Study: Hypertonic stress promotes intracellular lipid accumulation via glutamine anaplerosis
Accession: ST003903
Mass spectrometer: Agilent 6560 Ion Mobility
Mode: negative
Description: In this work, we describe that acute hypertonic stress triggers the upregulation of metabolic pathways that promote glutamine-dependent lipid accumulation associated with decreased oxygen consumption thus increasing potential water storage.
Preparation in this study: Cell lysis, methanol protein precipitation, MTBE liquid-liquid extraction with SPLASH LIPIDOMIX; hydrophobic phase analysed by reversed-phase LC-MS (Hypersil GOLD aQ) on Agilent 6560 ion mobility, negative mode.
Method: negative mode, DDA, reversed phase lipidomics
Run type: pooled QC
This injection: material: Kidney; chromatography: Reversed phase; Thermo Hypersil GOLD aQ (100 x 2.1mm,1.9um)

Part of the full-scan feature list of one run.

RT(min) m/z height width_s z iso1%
9.38 247.0000 3.7e3 51 - -
9.39 241.0085 4.7e3 38 - -
9.39 194.9891 3.7e3 46 - -
9.39 226.9957 3.7e3 50 - -
9.40 286.9987 3.7e3 18 - -
9.40 457.0158 3.5e3 18 - -
9.41 562.3874 6.2e3 19 - -
9.41 319.0022 4.2e3 50 - -
9.43 281.0013 4.4e3 58 - -
9.43 269.0034 4.0e3 17 - -
9.43 497.0193 3.6e3 68 - -
9.46 298.9955 4.0e3 9 - -
9.46 465.0169 3.8e3 23 - -
9.48 413.0082 4.3e3 6 - -
9.49 820.5691 4.3e3 13 - -
9.50 242.9883 3.8e3 41 - -
9.53 421.1887 3.8e3 36 - -
9.53 639.0322 3.5e3 7 - -
9.54 593.5134 4.5e3 16 - -
9.55 403.1967 3.8e3 10 - -
9.55 439.3786 3.6e3 14 - -
9.55 547.3084 3.5e3 11 - -
9.56 862.5801 7.0e3 16 - -
9.56 111.0447 4.4e3 7 - -
9.56 185.0814 4.4e3 10 - -
9.56 387.2014 4.1e3 9 - -
9.57 917.5388 7.8e3 6 1 51
9.57 265.1479 6.2e3 7 - -
9.57 489.2727 5.8e3 11 - -
9.57 846.5855 5.3e3 14 1 54
9.57 715.4550 4.8e3 7 1 48
9.57 765.4709 4.8e3 7 1 62
9.57 778.5024 4.6e3 15 1 74
9.57 523.4720 4.5e3 11 - -
9.57 397.2071 4.4e3 7 - -
9.57 417.3010 4.0e3 5 - -
9.57 666.5114 4.0e3 10 - -
9.57 155.0713 3.8e3 14 - -
9.58 495.4414 6.3e3 14 - -
9.58 689.4387 5.3e3 6 - -
9.58 553.4817 4.6e3 8 1 56
9.58 762.5078 4.5e3 15 1 60
9.58 355.2845 4.2e3 10 - -
9.58 515.0217 4.1e3 36 - -
9.58 431.2280 3.8e3 13 - -
9.58 447.2222 3.8e3 13 - -
9.58 273.1341 3.7e3 29 - -
9.58 505.2644 3.7e3 9 - -
9.58 793.4924 3.6e3 20 - -
9.58 329.1599 3.6e3 17 - -
9.59 1270.7601 9.3e3 8 1 70
9.59 901.5429 4.8e3 10 1 58
9.59 445.2423 4.6e3 7 - -
9.59 373.1865 4.0e3 12 - -
9.59 339.1993 3.5e3 7 - -
9.59 345.1549 3.5e3 10 - -
9.59 359.1696 3.5e3 12 - -
9.59 589.0263 3.5e3 46 - -
9.60 1253.7707 8.0e3 8 1 83
9.60 459.2286 5.3e3 13 - -
9.60 127.0401 4.9e3 10 - -
9.60 139.0068 4.8e3 10 - -
9.60 555.0277 3.7e3 20 - -
9.60 697.0380 3.6e3 26 - -
9.60 687.0377 3.5e3 49 - -
9.60 276.9930 3.5e3 15 - -
9.65 173.0451 3.9e3 19 - -
9.65 601.0291 3.8e3 50 - -
9.67 529.0250 3.5e3 22 - -
9.68 401.0083 4.4e3 13 - -
9.68 246.9998 3.5e3 11 - -
9.71 792.4916 6.5e3 20 - -
9.71 487.0146 3.9e3 13 - -
9.72 373.0099 4.4e3 69 - -
9.75 162.9824 3.6e3 79 - -
9.76 239.0593 9.5e3 11 1 23
9.76 165.0405 6.8e3 10 - -
9.76 357.0041 3.9e3 23 - -
9.76 437.0170 3.9e3 75 - -
9.76 257.0035 3.7e3 10 - -
9.79 433.0121 4.6e3 76 - -
9.79 298.9939 3.7e3 17 - -
9.79 479.0203 3.7e3 67 - -
9.80 209.0033 3.7e3 82 - -
9.82 754.5022 4.9e3 12 1 65
9.82 808.5358 4.2e3 20 1 54
9.82 307.0032 3.7e3 27 - -
9.82 269.0000 3.7e3 10 - -
9.83 291.0059 5.1e3 140 - -
9.83 373.0113 5.0e3 6 - -
9.83 519.0231 4.0e3 22 - -
9.83 331.0024 3.6e3 11 - -
9.85 323.0108 3.8e3 18 - -
9.85 355.0158 3.7e3 22 - -
9.85 497.0156 3.6e3 24 - -
9.86 286.9941 4.3e3 12 - -
9.86 455.0164 3.5e3 10 - -
9.87 507.4781 8.9e3 14 1 48
9.87 308.9994 4.8e3 28 - -
9.88 738.5078 3.8e3 10 1 54
9.91 579.0250 3.7e3 76 - -
9.93 224.9976 3.5e3 89 - -
9.97 144.9916 6.0e3 24 - -
9.98 173.0448 4.3e3 7 - -
10.02 820.5694 6.2e3 19 1 54
10.04 252.9915 3.7e3 39 - -
10.10 818.5522 4.3e3 14 1 49
10.10 401.0065 4.0e3 19 - -
10.10 501.0258 3.7e3 11 - -
10.11 817.5026 7.1e3 17 1 58
10.12 846.5855 8.1e3 20 1 47
10.12 717.5148 6.0e3 8 - -
10.12 323.0101 3.9e3 6 - -
10.14 317.0021 3.8e3 20 - -
10.16 351.0071 4.6e3 95 - -
10.16 519.0226 3.8e3 45 - -
10.17 363.0061 4.1e3 56 - -
10.19 371.0118 3.8e3 8 - -
10.19 276.9938 3.7e3 20 - -
10.21 405.0141 4.3e3 41 - -
10.21 281.0005 4.0e3 38 - -
10.21 451.0183 3.8e3 9 - -
10.22 447.0203 3.6e3 47 - -
10.22 879.5019 5.3e3 9 1 53
10.22 844.5700 5.0e3 25 1 53
10.22 291.0065 4.8e3 38 - -
10.22 754.5018 3.6e3 15 - -
10.24 339.0069 4.1e3 116 - -
10.25 780.5180 4.7e3 38 1 56
10.25 355.0135 3.8e3 21 - -
10.27 323.0067 3.9e3 7 - -
10.27 423.0141 3.9e3 10 - -
10.28 323.0112 4.3e3 14 - -
10.28 867.5189 3.9e3 13 1 62
10.29 395.0089 3.6e3 9 - -
10.31 311.2955 9.0e3 8 - -
10.32 843.5194 5.8e3 14 - -
10.32 427.0157 3.6e3 51 - -
10.33 176.9979 4.0e3 86 - -
10.33 301.0064 3.5e3 28 - -
10.34 915.5978 9.1e3 7 1 65
10.35 1191.7701 7.5e3 7 1 75
10.35 286.9934 4.0e3 11 - -
10.35 601.0277 3.8e3 32 - -
10.40 455.0138 3.8e3 65 - -
10.43 192.9907 3.8e3 49 - -
10.43 643.0342 3.5e3 50 - -
10.48 631.0272 3.5e3 27 - -
10.49 437.0163 4.4e3 48 - -
10.49 415.0123 3.5e3 10 - -
10.50 905.5186 1.1e4 9 1 53
10.51 720.4808 9.9e3 10 1 48
10.51 383.0115 3.9e3 47 - -
10.51 413.0111 3.6e3 52 - -
10.52 319.0026 4.4e3 80 - -
10.52 762.5083 4.2e3 11 - -
10.54 298.9962 4.0e3 13 - -
10.55 363.3267 6.2e3 7 - -
10.55 226.9975 3.8e3 8 - -
10.55 357.0044 3.7e3 36 - -
10.56 417.0082 3.7e3 7 - -
10.58 805.4885 4.1e3 27 - -
10.59 259.0011 5.6e3 61 - -
10.59 276.9930 4.2e3 12 - -
10.59 329.0033 3.7e3 36 - -
10.60 274.9976 3.6e3 23 - -
10.62 487.0190 3.8e3 35 - -
10.62 242.9881 3.6e3 16 - -
10.63 678.4709 4.4e3 11 1 59
10.63 421.0125 3.7e3 39 - -
10.64 241.0086 3.8e3 35 - -
10.65 226.9955 4.0e3 10 - -
10.66 355.0152 4.2e3 13 - -
10.66 738.5073 3.8e3 18 - -
10.66 731.4864 3.7e3 21 - -
10.69 391.0050 4.3e3 34 - -
10.70 650.4036 6.6e3 10 - -
10.70 680.4151 4.7e3 8 - -
10.72 341.0034 4.6e3 26 - -
10.72 357.0052 3.6e3 12 - -
10.73 917.5392 3.8e3 11 1 70
10.73 315.0073 3.7e3 3 - -
10.74 281.0013 4.3e3 23 - -
10.76 845.5845 5.2e3 11 - -
10.76 469.0193 3.7e3 13 - -
10.76 731.5306 3.7e3 9 - -
10.76 429.0145 3.6e3 13 - -
10.77 204.9904 4.2e3 58 - -
10.77 465.0168 3.8e3 45 - -
10.80 291.0063 5.9e3 17 - -
10.80 435.0131 3.8e3 69 - -
10.80 246.9998 3.5e3 77 - -
10.80 273.0103 3.6e3 5 - -
10.81 561.0278 3.9e3 75 - -
10.81 391.0033 3.9e3 5 - -
10.82 355.0135 4.0e3 20 - -
10.83 307.0024 4.2e3 65 - -
10.83 515.0173 4.2e3 21 - -
10.85 423.0103 4.5e3 65 - -
10.86 497.0195 3.7e3 11 - -
10.86 273.0126 3.5e3 11 - -
10.87 226.9956 4.4e3 16 - -
10.87 341.0050 5.3e3 18 - -
10.87 194.9888 4.3e3 85 - -
10.88 317.0006 3.6e3 6 - -
10.89 165.0403 4.6e3 8 - -
10.89 487.0193 4.4e3 22 - -
10.90 898.5591 8.5e3 8 1 63
10.90 313.0783 5.6e3 8 - -
10.90 373.0100 4.4e3 71 - -
10.91 754.5033 6.1e3 9 - -
10.91 927.5361 5.9e3 26 1 60
10.91 264.9906 3.7e3 43 - -
10.91 301.0052 3.5e3 26 - -
10.92 445.0158 3.5e3 14 - -
10.93 401.0084 4.8e3 21 - -
10.93 369.0048 3.6e3 13 - -
10.94 323.0108 4.3e3 42 - -
10.95 569.0224 3.6e3 15 - -
10.96 1173.7588 6.4e3 7 1 88
10.96 679.5307 3.7e3 8 - -
10.97 280.9974 3.8e3 11 - -
10.97 503.0149 3.7e3 6 - -
10.97 391.0041 3.7e3 11 - -
10.97 505.0170 3.6e3 21 - -
10.98 331.0013 4.3e3 49 - -
10.98 242.9910 3.9e3 7 - -
10.98 389.0091 3.6e3 23 - -
10.99 650.4033 9.6e3 6 1 38
10.99 351.0070 4.1e3 48 - -
11.01 680.4145 6.7e3 7 1 46
11.01 810.5142 3.7e3 5 - -
11.02 308.9991 4.5e3 6 - -
11.03 433.0132 4.2e3 18 - -
11.03 665.0357 3.6e3 19 - -
11.03 439.0092 3.6e3 7 - -
11.09 129.0189 3.7e3 6 - -
11.10 609.5452 6.1e3 15 - -
11.10 495.4409 4.4e3 14 - -
11.11 595.5288 8.8e3 14 - -
11.11 459.2302 3.8e3 5 - -
11.12 512.3955 7.5e3 6 1 38
11.12 139.0068 6.8e3 14 - -
11.12 474.2852 5.8e3 18 - -
11.12 511.3974 4.5e3 10 - -
11.12 523.4730 3.8e3 7 - -
11.12 543.4355 3.7e3 6 - -
11.12 551.4658 3.7e3 9 - -
11.13 651.5533 7.1e3 12 1 40
11.13 1173.7599 6.5e3 6 - -
11.13 621.5439 5.7e3 12 - -
11.13 637.5393 5.3e3 14 - -
11.13 581.5129 5.3e3 13 - -
11.13 737.6233 5.0e3 9 - -
11.13 747.3811 4.6e3 3 - -
11.13 425.3617 3.9e3 4 - -
11.13 677.5664 3.9e3 12 - -
11.13 767.6325 3.7e3 7 - -
11.13 481.4265 3.6e3 15 - -
11.13 607.5630 9.4e3 13 1 40
11.13 593.5104 5.5e3 14 - -
11.13 595.4879 4.4e3 10 - -
11.13 199.0060 3.9e3 13 - -
11.13 373.1858 3.7e3 13 - -
11.13 505.2644 3.6e3 12 - -
11.13 570.2740 3.5e3 4 - -
11.14 1211.7518 8.3e3 6 1 81
11.14 538.3943 7.1e3 7 1 57
11.14 721.6200 5.0e3 8 - -
11.14 273.0980 4.0e3 2 - -
11.14 516.4194 3.7e3 4 - -
11.14 779.6584 3.5e3 11 - -
11.15 717.4711 1.1e4 10 - -
11.15 793.5004 9.4e3 11 - -
11.15 864.5958 9.1e3 6 1 63
11.15 1221.7802 4.9e3 7 1 100
11.15 870.5853 4.0e3 11 - -
11.15 547.3106 3.6e3 11 - -
11.15 311.1686 1.0e4 12 - -
11.15 692.4645 8.8e3 6 1 65
11.15 679.5824 5.9e3 13 - -
11.15 245.1028 5.8e3 11 - -
11.15 127.0399 5.3e3 12 - -
11.15 830.4797 4.5e3 9 - -
11.15 723.6118 4.3e3 13 - -
11.15 714.5085 4.2e3 10 - -
11.15 807.6650 3.9e3 12 - -
11.15 665.5659 3.8e3 5 - -
11.16 869.5215 9.7e3 10 1 60
11.16 756.5166 6.5e3 10 - -
11.16 805.4855 5.2e3 9 - -
11.16 185.0815 5.0e3 14 - -
11.16 709.5876 4.5e3 3 - -
11.16 778.5054 4.3e3 4 - -
11.16 663.5874 4.0e3 7 - -
11.16 357.1911 3.9e3 7 - -
11.16 633.3110 3.9e3 4 - -
11.16 823.6624 3.9e3 13 - -
11.16 751.6284 3.8e3 6 - -
11.17 403.1963 4.4e3 13 - -
11.17 613.3192 4.0e3 9 - -
11.17 811.5671 3.8e3 4 - -
11.17 329.1607 3.7e3 5 - -
11.17 519.2792 3.5e3 11 - -
11.17 808.5447 1.0e4 10 - -
11.17 806.5318 8.1e3 8 - -
11.17 792.5513 7.5e3 9 1 62
11.17 790.5357 6.2e3 10 - -
11.17 609.4921 6.0e3 6 - -
11.17 145.0506 4.9e3 12 - -
11.17 265.1480 4.9e3 9 - -
11.17 828.5741 4.2e3 12 - -
11.17 851.6935 4.1e3 12 - -
11.17 793.6557 4.0e3 13 - -
11.17 893.5337 3.9e3 7 - -
11.17 684.4600 3.8e3 8 - -
11.18 740.5190 1.0e4 7 1 41
11.18 780.5178 9.0e3 9 - -
11.18 421.1885 7.2e3 9 - -
11.18 563.2303 4.9e3 8 - -
11.18 273.1340 4.1e3 13 - -
11.18 187.0613 4.0e3 5 - -
11.18 755.5001 3.5e3 7 - -
11.18 461.2379 3.5e3 13 - -
11.18 601.3083 3.5e3 6 - -
11.19 807.5227 9.2e3 10 - -
11.19 511.3250 6.4e3 7 - -
11.19 155.0713 5.3e3 13 - -
11.19 742.5327 5.2e3 8 - -
11.19 111.0450 4.6e3 13 - -
11.19 744.5489 4.6e3 5 - -
11.19 707.6175 3.8e3 9 - -
11.19 702.5085 3.8e3 7 - -
11.19 935.5439 3.8e3 9 - -
11.19 512.3285 3.5e3 3 - -
11.20 506.3514 1.1e4 11 - -
11.20 768.5535 9.4e3 8 - -
11.20 813.4892 8.4e3 6 1 54
11.20 810.5532 7.3e3 8 1 52
11.20 901.5433 5.2e3 7 1 56
11.20 605.5494 4.3e3 14 - -
11.20 596.5314 3.8e3 15 - -
11.20 754.5051 3.7e3 6 - -
11.20 445.2067 3.6e3 3 - -
11.20 855.4955 3.5e3 8 1 77
11.21 777.5479 9.9e3 6 1 50
11.21 788.5324 9.2e3 10 1 67
11.21 791.5283 4.5e3 6 - -
11.21 835.5395 4.2e3 7 1 62
11.21 431.2276 4.2e3 15 - -
11.21 802.5532 4.0e3 9 - -
11.21 895.5347 3.9e3 7 - -
11.21 752.5237 3.7e3 8 - -
11.21 355.2848 3.5e3 13 - -
11.21 903.5596 6.1e3 10 1 70
11.21 707.6035 4.2e3 13 - -
11.21 753.6114 3.7e3 3 - -
11.22 841.5207 1.0e4 11 - -
11.22 781.5102 9.4e3 8 - -
11.22 504.3546 7.4e3 11 - -
11.22 794.5316 6.4e3 6 - -
11.22 231.0874 5.2e3 12 - -
11.22 767.6399 3.6e3 4 - -
11.23 871.5488 9.6e3 9 1 56
11.23 667.5434 3.9e3 5 - -
11.24 809.5416 7.6e3 10 - -
11.24 489.2712 4.8e3 14 - -
11.24 691.5872 4.5e3 12 - -
11.24 297.1531 4.5e3 11 - -
11.24 709.5997 4.2e3 10 - -
11.24 933.5471 4.1e3 5 1 60
11.24 653.5602 3.7e3 8 - -
11.24 677.6041 3.5e3 13 - -
11.24 721.6323 6.0e3 9 - -
11.24 787.5225 5.6e3 16 - -
11.24 665.5587 5.2e3 5 1 51
11.24 129.0553 3.8e3 12 - -
11.24 445.2416 3.6e3 12 - -
11.24 695.6132 3.6e3 10 - -
11.24 521.4928 3.5e3 6 - -
11.25 734.4823 8.7e3 10 1 41
11.25 918.5472 6.8e3 9 1 61
11.25 749.6259 6.2e3 11 1 48
11.25 637.5714 5.6e3 14 - -
11.25 649.5774 4.9e3 8 - -
11.25 735.6120 4.5e3 10 - -
11.25 459.2268 4.1e3 14 - -
11.25 765.6231 3.7e3 12 - -
11.25 777.6606 3.7e3 12 - -
11.26 693.6000 6.0e3 10 - -
11.26 479.3520 5.9e3 12 - -
11.26 679.6185 3.6e3 14 - -
11.26 720.6211 3.6e3 3 - -
11.27 565.5187 5.5e3 18 1 50
11.27 816.5077 3.7e3 7 - -
11.27 900.5755 3.7e3 7 - -
11.27 659.5137 3.5e3 8 - -
11.27 551.5027 7.1e3 8 - -
11.27 552.5072 4.5e3 5 - -
11.29 693.5508 5.0e3 6 - -
